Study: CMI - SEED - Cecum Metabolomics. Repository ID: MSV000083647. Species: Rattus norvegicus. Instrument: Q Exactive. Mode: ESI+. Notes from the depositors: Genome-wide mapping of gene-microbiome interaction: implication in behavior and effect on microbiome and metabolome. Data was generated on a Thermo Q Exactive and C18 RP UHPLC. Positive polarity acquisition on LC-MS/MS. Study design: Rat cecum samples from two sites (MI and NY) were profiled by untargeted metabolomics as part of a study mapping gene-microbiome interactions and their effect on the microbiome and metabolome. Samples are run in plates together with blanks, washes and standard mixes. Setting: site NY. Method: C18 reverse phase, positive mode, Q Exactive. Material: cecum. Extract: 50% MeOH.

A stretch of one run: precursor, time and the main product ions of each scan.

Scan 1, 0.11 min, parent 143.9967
84.9598 999
97.0076 82
102.0128 35
102.9482 51
102.9702 146
120.0235 206
120.9809 56
122.0191 225

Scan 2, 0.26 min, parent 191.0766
62.9822 348
84.0809 20
101.0594 8
122.9245 53
128.0706 16
130.0862 14
131.0081 8
147.0029 70
149.9928 19
173.0299 18
174.0139 383
174.9978 247
191.0767 999

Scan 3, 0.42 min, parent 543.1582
159.0277 999
174.0385 104
210.2397 24
275.0756 146
290.0870 32
291.0701 159
380.9039 35

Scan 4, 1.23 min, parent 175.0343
62.9822 26
116.9007 30
146.0599 999
147.0635 119
150.9688 29
151.9374 54
161.8255 28
175.0350 190

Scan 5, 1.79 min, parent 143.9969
84.9598 999
97.0075 93
102.9703 178
117.0702 45
120.0236 318
120.9810 47
121.9658 34
122.0193 274

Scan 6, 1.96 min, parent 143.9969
78.9972 28
84.9598 999
97.0077 105
102.0127 23
102.9702 165
120.0235 287
120.9811 53
121.9661 59
122.0192 375

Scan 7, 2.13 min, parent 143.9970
72.0811 68
84.9598 999
86.0965 21
97.0074 127
102.0132 26
102.9703 151
117.0696 29
120.0237 383
120.9811 65
121.9661 83
122.0193 478

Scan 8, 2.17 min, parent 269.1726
53.9487 38
63.0213 42
112.0439 43
112.1049 44
124.0920 47
157.0615 189
190.2301 51
269.1724 999

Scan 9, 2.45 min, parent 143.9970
60.9581 32
78.9975 23
84.9598 999
86.0964 28
97.0077 146
102.0128 22
102.9702 138
120.0236 335
120.9807 53
121.9662 73
122.0192 433

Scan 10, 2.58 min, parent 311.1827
86.0963 44
109.0978 35
263.1618 89
293.1716 151
311.1834 999

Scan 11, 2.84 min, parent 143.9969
60.9581 35
78.9973 23
84.9597 999
86.0964 24
97.0077 173
102.9701 190
120.0236 436
120.9806 31
121.9664 151
122.0192 552

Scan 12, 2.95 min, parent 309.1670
52.7597 66
80.7652 81
81.1614 82
81.1867 81
99.2561 89
222.5689 82
309.1667 999
